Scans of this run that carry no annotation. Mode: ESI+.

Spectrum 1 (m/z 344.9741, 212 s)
mz | 313.2474 | 315.0643 | 327.0198 | 328.1172 | 329.0525
height | 0.03 | 0.04 | 1.00 | 0.08 | 0.14

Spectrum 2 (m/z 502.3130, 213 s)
mz | 108.9438 | 121.0277 | 133.0861 | 137.9002 | 165.0893 | 188.8567 | 250.1970 | 395.0657 | 406.9362 | 409.1034 | 469.8418 | 484.0770 | 485.1195
height | 0.24 | 1.00 | 0.37 | 0.27 | 0.36 | 0.25 | 0.23 | 0.45 | 0.45 | 0.34 | 0.29 | 0.26 | 0.76

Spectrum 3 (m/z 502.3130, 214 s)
mz | 281.0109 | 361.2099 | 415.1379 | 417.0105 | 459.1866 | 466.1335 | 467.2495 | 470.8454 | 480.0026 | 484.1420 | 485.3084 | 486.0040 | 493.1314 | 493.9638
height | 0.12 | 0.21 | 0.21 | 0.03 | 0.07 | 0.10 | 0.04 | 0.03 | 0.04 | 0.43 | 1.00 | 0.05 | 0.08 | 0.08

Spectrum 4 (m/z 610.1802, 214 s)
mz | 91.0567 | 149.0435 | 167.0539 | 221.0826 | 225.0412 | 239.0929 | 266.9969 | 268.9767 | 281.0490 | 285.0074 | 299.0594 | 344.9739 | 355.0668 | 400.9808 | 415.0332 | 418.9920
height | 0.13 | 0.32 | 0.09 | 0.45 | 0.06 | 0.20 | 0.07 | 0.07 | 0.24 | 1.00 | 0.37 | 0.15 | 0.70 | 0.18 | 0.04 | 0.13

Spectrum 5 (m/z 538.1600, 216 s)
mz | 149.0438 | 150.0424 | 151.0404 | 167.0544 | 221.0826 | 223.0642 | 281.0492 | 282.0496 | 283.0463 | 299.0595 | 300.0602 | 301.0568 | 343.0140 | 344.9724 | 345.9741 | 346.9714 | 361.0241 | 417.0317 | 460.9474 | 520.0208 | 521.9137 | 522.9135
height | 0.77 | 0.11 | 0.24 | 0.24 | 0.11 | 0.12 | 0.56 | 0.29 | 0.67 | 0.83 | 0.40 | 1.00 | 0.12 | 0.15 | 0.11 | 0.33 | 0.22 | 0.69 | 0.32 | 0.12 | 0.42 | 0.36

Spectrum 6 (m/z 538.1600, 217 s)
mz | 281.0233 | 282.0079 | 283.0202 | 505.1099 | 520.1765 | 521.1383
height | 0.07 | 0.03 | 0.11 | 0.33 | 0.12 | 1.00

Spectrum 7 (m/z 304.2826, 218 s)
mz | 120.9755 | 122.0900 | 148.0274 | 172.1298 | 193.1040 | 199.1461 | 231.0709 | 244.1900 | 256.2640 | 257.1888 | 258.2233 | 260.2127 | 261.2723 | 263.2116 | 268.2518 | 269.2046 | 270.1351 | 276.0563 | 286.0723 | 287.0510 | 288.0139 | 304.2871
height | 0.05 | 0.71 | 0.06 | 0.05 | 0.05 | 0.04 | 0.04 | 0.05 | 0.41 | 0.04 | 0.07 | 0.14 | 0.06 | 0.04 | 0.07 | 0.09 | 0.05 | 0.04 | 1.00 | 0.97 | 0.04 | 0.78

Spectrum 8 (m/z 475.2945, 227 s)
mz | 322.9017 | 338.8410 | 356.9355 | 359.0026 | 363.1485 | 377.2585 | 390.9051 | 403.1810 | 412.3376 | 414.9647 | 416.1300 | 416.9851 | 418.0065 | 419.2672 | 431.0460 | 432.2798 | 457.1755 | 458.2089 | 466.1530 | 467.3704
height | 0.04 | 0.15 | 0.04 | 0.03 | 0.12 | 0.04 | 0.09 | 0.04 | 0.04 | 0.07 | 0.09 | 0.06 | 0.04 | 1.00 | 0.11 | 0.05 | 0.32 | 0.18 | 0.09 | 0.04

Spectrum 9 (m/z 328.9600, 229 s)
mz | 175.0253 | 177.0059 | 250.9541 | 252.9439 | 311.1023
height | 0.08 | 0.05 | 0.47 | 1.00 | 0.24

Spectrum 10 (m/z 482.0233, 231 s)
mz | 345.7511 | 396.8842 | 446.0047 | 453.4285 | 459.4176 | 463.2655 | 464.1549 | 465.2188 | 473.4203
height | 0.06 | 0.07 | 0.20 | 0.03 | 0.06 | 0.07 | 1.00 | 0.13 | 0.14

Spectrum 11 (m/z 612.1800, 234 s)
mz | 91.0566 | 149.0439 | 167.0547 | 221.0827 | 222.0830 | 223.0794 | 239.0930 | 241.0887 | 281.0502 | 283.0461 | 285.0074 | 286.0073 | 287.0055 | 299.0606 | 300.0622 | 301.0570 | 346.9717 | 355.0671 | 356.0674 | 357.0648 | 402.9804 | 417.0322
height | 0.05 | 0.14 | 0.05 | 0.27 | 0.08 | 0.09 | 0.11 | 0.05 | 0.11 | 0.09 | 0.27 | 0.10 | 0.19 | 0.15 | 0.07 | 0.12 | 0.05 | 0.54 | 0.30 | 1.00 | 0.15 | 0.07

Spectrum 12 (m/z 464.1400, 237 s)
mz | 135.8852 | 164.9193 | 196.2289 | 241.7908 | 258.0804 | 285.9910 | 293.0302 | 363.6672 | 404.9379 | 428.9801 | 445.9986 | 458.6873
height | 0.10 | 0.14 | 0.11 | 0.11 | 0.11 | 0.11 | 0.15 | 0.11 | 1.00 | 0.14 | 0.32 | 0.11

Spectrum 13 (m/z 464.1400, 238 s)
mz | 328.0675 | 329.2417 | 378.8032 | 401.1731 | 404.0817 | 405.2118 | 420.4542 | 426.4141 | 428.2198 | 434.1129 | 443.2145 | 446.1186 | 447.0908 | 452.6931 | 455.4998 | 458.4260
height | 0.03 | 0.03 | 0.04 | 0.03 | 0.06 | 0.05 | 0.07 | 0.05 | 0.03 | 0.05 | 0.04 | 0.66 | 1.00 | 0.10 | 0.11 | 0.13

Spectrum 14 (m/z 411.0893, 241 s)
mz | 133.0444 | 176.9605 | 195.1407 | 209.0143 | 243.0952 | 261.2401 | 274.9294 | 305.1283 | 331.1627 | 340.2592 | 341.8577 | 365.1493 | 367.1295 | 369.1445 | 376.9204 | 380.0452 | 380.8811 | 389.8128 | 393.2069 | 394.1947 | 402.1978 | 403.3940
height | 0.09 | 0.06 | 0.06 | 0.13 | 0.06 | 0.09 | 0.51 | 0.08 | 0.06 | 0.06 | 0.06 | 0.07 | 0.17 | 0.58 | 0.07 | 0.06 | 0.10 | 0.10 | 1.00 | 0.29 | 0.39 | 0.11

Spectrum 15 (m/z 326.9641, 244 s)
mz | 89.0990 | 133.0129 | 174.9272 | 177.0409 | 221.0533 | 239.0838 | 250.9241 | 265.1535 | 267.1757 | 283.1498 | 308.1693 | 309.1436 | 310.2484
height | 0.15 | 0.69 | 0.11 | 0.31 | 0.25 | 0.18 | 1.00 | 0.09 | 0.03 | 0.15 | 0.09 | 0.30 | 0.03

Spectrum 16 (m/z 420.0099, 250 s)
mz | 198.9030 | 275.1617 | 283.9552 | 349.1097 | 364.1392 | 366.3303 | 366.9311 | 384.0954 | 384.9424 | 401.1362 | 402.0638 | 402.9935 | 403.8238 | 408.4856 | 410.9924
height | 0.27 | 0.03 | 0.04 | 0.05 | 0.06 | 0.03 | 0.56 | 0.06 | 0.48 | 0.08 | 1.00 | 0.62 | 0.05 | 0.03 | 0.09

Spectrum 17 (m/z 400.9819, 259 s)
mz | 201.0875 | 213.1374 | 227.1368 | 299.0782 | 300.2959 | 301.2175 | 311.2911 | 329.0400 | 339.1426 | 341.1531 | 355.2514 | 365.2787 | 371.1489 | 372.2749 | 373.2281 | 382.3493 | 383.2092 | 384.1882 | 385.9435 | 391.3593 | 392.1632 | 392.7928
height | 0.10 | 0.06 | 0.06 | 0.08 | 0.21 | 0.14 | 0.05 | 0.05 | 0.05 | 0.44 | 0.07 | 0.11 | 0.65 | 0.09 | 0.11 | 0.07 | 1.00 | 0.18 | 0.22 | 0.05 | 0.08 | 0.34

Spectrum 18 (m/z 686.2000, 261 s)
mz | 341.0486 | 341.9589 | 342.9890 | 355.0384 | 356.0649 | 357.0768 | 428.9972 | 430.0688 | 431.0488 | 447.2266 | 550.8207 | 651.3676 | 668.3362 | 669.5002 | 677.4012
height | 0.09 | 0.05 | 0.13 | 0.08 | 0.10 | 0.12 | 0.47 | 0.38 | 1.00 | 0.04 | 0.03 | 0.03 | 0.15 | 0.04 | 0.03

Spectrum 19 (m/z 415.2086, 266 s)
mz | 119.0246 | 126.9570 | 133.0018 | 277.0783 | 279.0802 | 280.0836 | 295.0884 | 327.0040 | 397.2073 | 398.1774
height | 1.00 | 0.07 | 0.06 | 0.07 | 0.04 | 0.04 | 0.27 | 0.04 | 0.11 | 0.04

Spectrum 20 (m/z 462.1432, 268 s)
mz | 402.1448 | 425.4465 | 432.2844 | 444.1726 | 445.0987
height | 0.03 | 0.03 | 0.03 | 0.20 | 1.00

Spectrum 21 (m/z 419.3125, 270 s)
mz | 127.1421 | 149.1289 | 199.0295 | 265.2417 | 275.0640 | 293.2132 | 363.1573 | 366.9862 | 375.3863 | 383.2482 | 384.3397 | 385.0471 | 389.2358 | 390.0677 | 391.2203 | 396.8137 | 401.1437 | 402.0398 | 403.0216 | 410.0384 | 410.7521
height | 0.23 | 0.05 | 0.12 | 0.04 | 0.49 | 0.19 | 0.55 | 0.29 | 0.08 | 0.04 | 0.08 | 0.25 | 0.33 | 0.05 | 0.07 | 0.06 | 1.00 | 0.65 | 0.30 | 0.09 | 0.11

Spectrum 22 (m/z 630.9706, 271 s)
mz | 342.2787 | 494.8897 | 496.0294 | 497.2857 | 516.7857 | 525.3214 | 533.4016 | 568.3047 | 569.3462 | 575.7283 | 586.2345 | 587.3589 | 594.1684 | 595.2839 | 596.2858 | 601.3074 | 609.1368 | 612.3920 | 613.3665 | 614.1897 | 622.1357 | 627.0764
height | 0.14 | 0.31 | 0.10 | 0.09 | 0.12 | 0.13 | 0.21 | 0.12 | 0.12 | 0.10 | 0.12 | 0.16 | 0.12 | 0.32 | 0.09 | 0.13 | 0.16 | 0.32 | 1.00 | 0.22 | 0.30 | 0.13

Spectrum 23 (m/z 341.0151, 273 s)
mz | 133.0849 | 163.1199 | 227.0351 | 235.1827 | 239.1661 | 265.1666 | 267.1268 | 276.8690 | 279.1546 | 280.1064 | 281.2922 | 283.2185 | 285.1839 | 295.1350 | 297.1518 | 305.2299 | 311.2334 | 322.2568 | 323.1802 | 324.1686 | 325.0776 | 325.9372
height | 0.06 | 0.09 | 0.05 | 0.06 | 0.05 | 0.07 | 0.06 | 0.17 | 0.07 | 0.05 | 0.08 | 0.08 | 0.10 | 0.06 | 0.10 | 0.10 | 0.05 | 0.41 | 1.00 | 0.08 | 0.23 | 0.27

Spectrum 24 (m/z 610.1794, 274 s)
mz | 91.0570 | 149.0438 | 167.0537 | 221.0827 | 239.0930 | 281.0491 | 285.0077 | 299.0597 | 344.9740 | 355.0672 | 400.9813 | 415.0337 | 418.9913
height | 0.04 | 0.13 | 0.04 | 0.30 | 0.15 | 0.14 | 0.35 | 0.21 | 0.05 | 1.00 | 0.10 | 0.07 | 0.06

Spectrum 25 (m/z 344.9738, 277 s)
mz | 317.1766 | 326.0748 | 327.0905 | 328.1690 | 328.9937 | 336.3670
height | 0.03 | 0.11 | 1.00 | 0.26 | 0.20 | 0.03

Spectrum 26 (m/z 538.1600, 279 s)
mz | 149.0437 | 151.0403 | 167.0538 | 221.0824 | 223.0631 | 281.0491 | 282.0496 | 283.0461 | 299.0592 | 300.0593 | 301.0565 | 343.0135 | 344.9734 | 345.9726 | 346.9713 | 361.0233 | 415.0337 | 416.0358 | 417.0309 | 460.9506 | 521.9134 | 522.9124
height | 0.66 | 0.16 | 0.21 | 0.16 | 0.09 | 0.56 | 0.25 | 0.64 | 0.83 | 0.33 | 1.00 | 0.10 | 0.15 | 0.09 | 0.35 | 0.17 | 0.11 | 0.09 | 0.56 | 0.12 | 0.23 | 0.17

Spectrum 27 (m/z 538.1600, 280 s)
mz | 280.9920 | 281.9658 | 282.9814 | 505.1090 | 520.3606 | 521.1338
height | 0.08 | 0.04 | 0.10 | 0.36 | 0.18 | 1.00

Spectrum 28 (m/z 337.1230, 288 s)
mz | 161.1737 | 189.1125 | 213.2064 | 245.1056 | 253.1683 | 257.0932 | 261.0845 | 263.1856 | 277.1571 | 281.1522 | 291.2596 | 293.1214 | 295.2242 | 301.3007 | 302.2253 | 304.2476 | 307.2423 | 309.2223 | 318.2505 | 319.1774 | 320.2756 | 328.1146
height | 0.09 | 0.04 | 0.08 | 0.05 | 0.04 | 0.04 | 0.13 | 0.08 | 0.10 | 0.08 | 0.08 | 0.09 | 0.06 | 0.21 | 0.05 | 0.05 | 0.10 | 0.11 | 0.29 | 1.00 | 0.24 | 0.09

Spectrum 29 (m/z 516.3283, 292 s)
mz | 249.1416 | 373.0969 | 379.9170 | 403.6842 | 409.1876 | 425.2597 | 434.2325 | 442.3513 | 453.9511 | 457.3529 | 462.8446 | 472.2982 | 473.2461 | 480.1113 | 481.3260 | 486.3175 | 487.2409 | 493.6649 | 498.2715 | 499.2273 | 500.1692 | 507.7284
height | 0.07 | 0.07 | 0.16 | 0.10 | 0.07 | 0.08 | 0.08 | 0.08 | 0.07 | 0.06 | 0.09 | 0.06 | 0.14 | 0.09 | 0.35 | 0.22 | 0.08 | 0.10 | 0.79 | 1.00 | 0.12 | 0.27

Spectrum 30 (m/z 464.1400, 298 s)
mz | 330.2142 | 418.2691 | 420.2823 | 428.0313 | 429.1883 | 430.8299 | 434.1951 | 436.0694 | 441.7468 | 446.0821 | 447.1186 | 453.0563 | 455.4265 | 456.4205
height | 0.03 | 0.05 | 0.04 | 0.03 | 0.16 | 0.03 | 0.04 | 0.04 | 0.04 | 0.70 | 1.00 | 0.07 | 0.07 | 0.04

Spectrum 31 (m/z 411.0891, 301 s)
mz | 133.0691 | 233.1468 | 257.1788 | 273.2921 | 275.0743 | 297.2559 | 299.1257 | 349.1387 | 350.2599 | 351.1968 | 365.1471 | 367.2610 | 369.1728 | 375.4364 | 376.3662 | 381.1682 | 383.1363 | 393.0776 | 394.1530 | 399.2689 | 402.1964 | 402.8117
height | 0.09 | 0.05 | 0.06 | 0.05 | 0.05 | 0.05 | 0.06 | 0.10 | 0.08 | 0.12 | 0.25 | 0.17 | 0.54 | 0.17 | 0.06 | 0.07 | 0.12 | 1.00 | 0.44 | 0.05 | 0.17 | 0.07

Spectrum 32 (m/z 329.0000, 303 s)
mz | 174.9687 | 176.9745 | 215.1217 | 229.1649 | 250.9376 | 252.9440 | 285.1718 | 293.2351 | 310.0971 | 311.1648 | 312.0694
height | 0.12 | 0.06 | 0.04 | 0.03 | 0.46 | 1.00 | 0.04 | 0.05 | 0.07 | 0.58 | 0.09

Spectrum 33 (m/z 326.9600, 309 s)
mz | 89.0375 | 132.9915 | 174.9234 | 177.0579 | 195.0508 | 221.1133 | 225.0703 | 227.0862 | 235.1647 | 250.9401 | 257.1660 | 265.1281 | 283.1574 | 284.8684 | 285.7573 | 295.1698 | 297.1296 | 303.8215 | 308.3001 | 309.1159 | 310.1306 | 326.9562
height | 0.10 | 0.26 | 0.09 | 0.17 | 0.80 | 0.18 | 0.05 | 0.13 | 0.11 | 1.00 | 0.41 | 0.70 | 0.07 | 0.06 | 0.79 | 0.11 | 0.07 | 0.07 | 0.09 | 0.63 | 0.09 | 0.11

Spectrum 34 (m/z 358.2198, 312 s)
mz | 238.0734 | 244.0540 | 245.0890 | 261.9311 | 263.9414 | 264.9604 | 270.0093 | 299.2074 | 307.6994 | 312.0992 | 314.0802 | 317.0172 | 323.0897 | 330.3631 | 335.9647 | 338.1394 | 340.2071 | 341.0050 | 341.8907 | 349.0468 | 349.8517
height | 0.03 | 0.05 | 0.04 | 0.05 | 0.34 | 0.24 | 0.04 | 0.05 | 0.05 | 0.05 | 0.06 | 0.11 | 0.04 | 0.04 | 0.04 | 0.06 | 0.51 | 1.00 | 0.15 | 0.04 | 0.05

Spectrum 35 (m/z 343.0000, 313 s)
mz | 240.2144 | 248.8464 | 249.8390 | 266.8121 | 271.1559 | 272.0924 | 273.0700 | 313.0160 | 325.0883 | 326.0201 | 326.9331
height | 0.03 | 1.00 | 0.08 | 0.08 | 0.05 | 0.10 | 0.08 | 0.07 | 0.16 | 0.05 | 0.21

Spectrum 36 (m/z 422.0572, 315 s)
mz | 327.9960 | 328.8664 | 380.8432 | 386.0168 | 404.0075 | 404.9805
height | 0.03 | 0.08 | 0.14 | 0.19 | 1.00 | 0.14

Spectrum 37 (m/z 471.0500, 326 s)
mz | 144.9581 | 174.9683 | 186.9684 | 192.9789 | 204.9787 | 211.0041 | 222.9889 | 237.0197 | 240.9993 | 253.0148 | 265.0149 | 267.0303 | 279.0304 | 295.0239 | 296.0331 | 297.0406 | 325.0349 | 336.9808 | 337.0346 | 339.0500 | 355.0448 | 357.0609
height | 0.14 | 0.62 | 0.13 | 0.32 | 0.10 | 0.32 | 0.70 | 0.17 | 0.87 | 0.10 | 0.14 | 0.22 | 0.16 | 0.10 | 0.18 | 0.12 | 0.15 | 1.00 | 0.15 | 0.10 | 0.29 | 0.37

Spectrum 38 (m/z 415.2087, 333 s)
mz | 119.0008 | 126.9572 | 133.0812 | 247.1440 | 277.1534 | 279.1194 | 295.0782 | 300.9125 | 397.2083 | 398.0317
height | 1.00 | 0.06 | 0.06 | 0.04 | 0.08 | 0.04 | 0.26 | 0.03 | 0.10 | 0.06

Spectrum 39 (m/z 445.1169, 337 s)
mz | 91.0568 | 133.0638 | 149.0437 | 158.9627 | 167.0545 | 225.0407 | 232.9371 | 233.9386 | 250.9493 | 251.9489 | 274.8789 | 292.8890 | 304.8666 | 324.9850 | 327.8829 | 327.9240 | 341.0150 | 345.9343 | 359.0258 | 380.8420 | 398.8527 | 404.9374
height | 0.05 | 0.07 | 0.37 | 1.00 | 0.13 | 0.09 | 0.07 | 0.12 | 0.06 | 0.11 | 0.07 | 0.09 | 0.25 | 0.11 | 0.11 | 0.07 | 0.54 | 0.19 | 0.94 | 0.16 | 0.77 | 0.06

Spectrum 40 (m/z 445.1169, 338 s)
mz | 158.8934 | 340.9752 | 350.9796 | 403.7909 | 404.8592 | 427.1567 | 428.0645 | 429.0652
height | 0.10 | 0.05 | 0.04 | 0.17 | 0.04 | 0.08 | 0.04 | 1.00

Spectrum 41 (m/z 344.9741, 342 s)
mz | 250.8450 | 269.0003 | 275.1768 | 285.1475 | 299.2096 | 301.1932 | 326.0714 | 327.0922 | 328.1004 | 328.9078
height | 0.16 | 0.04 | 0.06 | 0.04 | 0.05 | 0.04 | 0.13 | 1.00 | 0.17 | 0.14

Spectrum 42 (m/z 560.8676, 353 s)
mz | 158.9101 | 419.0255 | 424.9127 | 446.3525 | 447.0612 | 449.2049 | 465.3636 | 466.8455 | 489.2209 | 500.4892 | 501.2279 | 516.3444 | 517.3134 | 519.8759 | 525.0787 | 530.5925 | 531.3337 | 542.4349 | 543.1791 | 543.9510 | 551.2754 | 551.8860
height | 1.00 | 0.04 | 0.16 | 0.06 | 0.21 | 0.11 | 0.04 | 0.17 | 0.10 | 0.04 | 0.10 | 0.06 | 0.21 | 0.09 | 0.17 | 0.10 | 0.15 | 0.25 | 0.67 | 0.41 | 0.06 | 0.08

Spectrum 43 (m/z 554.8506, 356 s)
mz | 440.3347 | 441.0219 | 460.8746 | 478.8763 | 494.8824 | 512.9324 | 513.8171 | 519.1544 | 524.6002 | 536.3858 | 537.1392 | 537.9538 | 539.0231 | 545.4286 | 546.6282
height | 0.03 | 0.13 | 1.00 | 0.13 | 0.11 | 0.03 | 0.14 | 0.03 | 0.03 | 0.16 | 0.32 | 0.16 | 0.03 | 0.04 | 0.18

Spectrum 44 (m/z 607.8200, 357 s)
mz | 493.1368 | 493.9835 | 573.3267 | 589.2046 | 590.7249 | 591.4193
height | 0.04 | 0.05 | 0.04 | 0.06 | 1.00 | 0.18

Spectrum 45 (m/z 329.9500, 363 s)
mz | 215.2341 | 215.9931 | 225.0939 | 229.1831 | 252.0124 | 253.0472 | 253.9871 | 255.1672 | 256.0964 | 269.0963 | 271.3155 | 284.1538 | 288.8602 | 294.2186 | 298.2537 | 299.1180 | 302.1172 | 306.8300 | 311.2759 | 312.0647 | 313.0523 | 320.8001
height | 0.03 | 0.04 | 0.07 | 0.03 | 0.04 | 0.08 | 0.08 | 0.04 | 0.05 | 0.04 | 0.03 | 0.04 | 0.48 | 0.03 | 0.03 | 0.04 | 0.04 | 0.04 | 0.47 | 1.00 | 0.27 | 0.09

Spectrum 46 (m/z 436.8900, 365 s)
mz | 323.0664 | 324.9206 | 342.8200 | 360.8320 | 392.9315 | 396.0027 | 401.1446 | 418.3507 | 419.0786 | 419.9597 | 428.4938
height | 0.18 | 0.08 | 1.00 | 0.10 | 0.03 | 0.06 | 0.03 | 0.09 | 0.20 | 0.09 | 0.04

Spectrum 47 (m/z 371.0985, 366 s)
mz | 129.0266 | 147.0092 | 241.1020 | 259.1389 | 268.2387 | 353.1112 | 354.1293 | 355.0540
height | 0.04 | 0.05 | 0.06 | 0.14 | 0.03 | 0.15 | 0.04 | 1.00

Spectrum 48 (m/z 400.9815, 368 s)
mz | 283.1631 | 286.9441 | 299.1505 | 300.1591 | 301.2202 | 303.3408 | 306.9225 | 327.1710 | 328.2924 | 341.1262 | 342.9037 | 345.3502 | 357.1958 | 358.9860 | 359.9875 | 360.8638 | 365.2439 | 371.2066 | 382.3327 | 383.1703 | 384.0772 | 385.9478
height | 0.10 | 0.13 | 0.18 | 0.22 | 0.19 | 0.06 | 0.11 | 0.12 | 0.07 | 0.12 | 0.10 | 0.06 | 0.12 | 0.10 | 0.16 | 0.07 | 0.09 | 0.28 | 0.08 | 1.00 | 0.33 | 0.24

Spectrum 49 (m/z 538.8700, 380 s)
mz | 280.9957 | 282.0482 | 282.9850 | 283.9779 | 425.0458 | 478.8639 | 496.9734 | 497.8200 | 505.0774 | 506.0760 | 515.9261 | 520.0945 | 521.1390 | 522.0502
height | 0.08 | 0.06 | 0.11 | 0.03 | 0.03 | 0.10 | 0.05 | 0.50 | 0.27 | 0.16 | 0.07 | 0.17 | 1.00 | 0.56

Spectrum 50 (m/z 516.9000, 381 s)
mz | 403.1055 | 456.9566 | 475.8182 | 487.2408 | 493.8134 | 498.2857 | 499.1670 | 499.8683 | 507.5479 | 508.2306
height | 0.08 | 0.05 | 1.00 | 0.05 | 0.17 | 0.06 | 0.19 | 0.33 | 0.05 | 0.03

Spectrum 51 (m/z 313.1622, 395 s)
mz | 195.1211 | 237.1120 | 255.1167 | 295.0644
height | 1.00 | 0.03 | 0.17 | 0.32

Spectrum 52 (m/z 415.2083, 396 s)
mz | 91.1273 | 119.0465 | 126.9569 | 133.0542 | 247.0138 | 277.0581 | 279.0937 | 295.0684 | 397.1092 | 398.0738
height | 0.03 | 1.00 | 0.07 | 0.06 | 0.04 | 0.09 | 0.04 | 0.29 | 0.13 | 0.05

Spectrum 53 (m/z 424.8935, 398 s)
mz | 158.8851 | 310.2263 | 310.9769 | 330.8619 | 365.1501 | 380.9800 | 383.0371 | 383.9213 | 389.1833 | 406.1685 | 407.0654 | 407.9267 | 415.4910
height | 1.00 | 0.04 | 0.06 | 0.05 | 0.04 | 0.05 | 0.03 | 0.05 | 0.03 | 0.17 | 0.46 | 0.13 | 0.07

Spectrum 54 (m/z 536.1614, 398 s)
mz | 149.0437 | 167.0542 | 221.0829 | 223.0619 | 225.0408 | 239.0931 | 281.0492 | 299.0595 | 341.0153 | 344.9736 | 359.0256 | 395.8539 | 415.0333 | 520.9147
height | 0.47 | 0.13 | 0.09 | 0.10 | 0.03 | 0.06 | 0.68 | 1.00 | 0.09 | 0.26 | 0.14 | 0.04 | 0.36 | 0.12

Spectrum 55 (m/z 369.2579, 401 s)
mz | 165.0391 | 195.0408 | 209.0620 | 241.1155 | 247.0964 | 255.1098 | 256.0671 | 271.1620 | 275.1294 | 277.1738 | 279.1453 | 281.0729 | 293.2492 | 299.0991 | 299.7897 | 309.1262 | 323.1255 | 327.0874 | 337.2652 | 351.1617 | 352.1035
height | 0.27 | 0.23 | 0.24 | 0.07 | 0.07 | 1.00 | 0.04 | 0.04 | 0.06 | 0.07 | 0.03 | 0.06 | 0.03 | 1.00 | 0.05 | 0.03 | 0.05 | 0.09 | 0.03 | 0.33 | 0.07

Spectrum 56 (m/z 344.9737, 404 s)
mz | 99.0432 | 109.1003 | 155.1054 | 156.8864 | 173.0800 | 174.8973 | 268.8836 | 269.9772 | 275.1157 | 286.0067 | 286.8937 | 288.2871 | 289.2925 | 304.9053 | 309.0593 | 313.2169 | 314.9999 | 317.0901 | 326.0700 | 327.0706 | 327.1564 | 344.9728
height | 0.20 | 0.14 | 0.12 | 0.05 | 0.09 | 0.23 | 0.25 | 0.12 | 0.07 | 0.04 | 0.24 | 0.23 | 0.05 | 0.05 | 0.06 | 0.06 | 0.07 | 0.08 | 0.35 | 1.00 | 0.07 | 0.17

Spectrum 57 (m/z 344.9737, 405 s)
mz | 173.0950 | 250.9570 | 285.1791 | 299.1902 | 301.1793 | 303.2070 | 309.2366 | 326.0783 | 327.1125 | 328.1000 | 328.9705
height | 0.04 | 0.06 | 0.07 | 0.03 | 0.04 | 0.04 | 0.07 | 0.15 | 1.00 | 0.14 | 0.16

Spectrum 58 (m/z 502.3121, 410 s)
mz | 281.1450 | 361.2365 | 387.8322 | 389.0678 | 407.8290 | 409.0896 | 415.1621 | 442.2703 | 458.2877 | 459.4899 | 460.8730 | 461.9206 | 467.1999 | 472.2301 | 473.8812 | 479.0777 | 479.9747 | 484.2118 | 485.1752 | 486.0131 | 493.0168 | 494.0040
height | 0.04 | 0.37 | 0.05 | 0.05 | 0.04 | 0.04 | 0.08 | 0.03 | 0.05 | 0.09 | 0.38 | 0.27 | 0.10 | 0.09 | 0.09 | 0.05 | 0.05 | 0.43 | 1.00 | 0.16 | 0.05 | 0.13

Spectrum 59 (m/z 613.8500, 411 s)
mz | 355.0750 | 356.0396 | 356.9987 | 358.0265 | 359.0648 | 499.1345 | 500.0168 | 572.8219 | 578.1097 | 579.2554 | 590.8196 | 595.5145 | 596.2171 | 597.0675 | 597.9293 | 604.8542
height | 0.05 | 0.11 | 0.19 | 0.18 | 0.06 | 0.06 | 0.06 | 1.00 | 0.05 | 0.06 | 0.18 | 0.21 | 0.32 | 0.22 | 0.03 | 0.04

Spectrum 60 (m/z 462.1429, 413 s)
mz | 348.0324 | 367.9654 | 402.2743 | 416.3015 | 418.2414 | 419.1007 | 420.8510 | 426.1588 | 427.1216 | 432.2090 | 443.4423 | 444.1391 | 445.0815 | 445.7406 | 453.0403 | 453.8093
height | 0.05 | 0.10 | 0.04 | 0.04 | 0.09 | 0.03 | 0.22 | 0.04 | 0.21 | 0.06 | 0.04 | 0.44 | 1.00 | 0.05 | 0.11 | 0.04

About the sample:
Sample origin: Homo sapiens
Mass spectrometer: LTQ Orbitrap Velos
Preparation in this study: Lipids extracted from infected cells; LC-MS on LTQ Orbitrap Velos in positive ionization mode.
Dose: MOI 5
Time: 0 h post-infection
Treatment: mock infection
Strain: 2B4
Material: cells
Method: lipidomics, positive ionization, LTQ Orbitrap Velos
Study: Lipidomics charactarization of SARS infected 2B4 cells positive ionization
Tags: proteomics
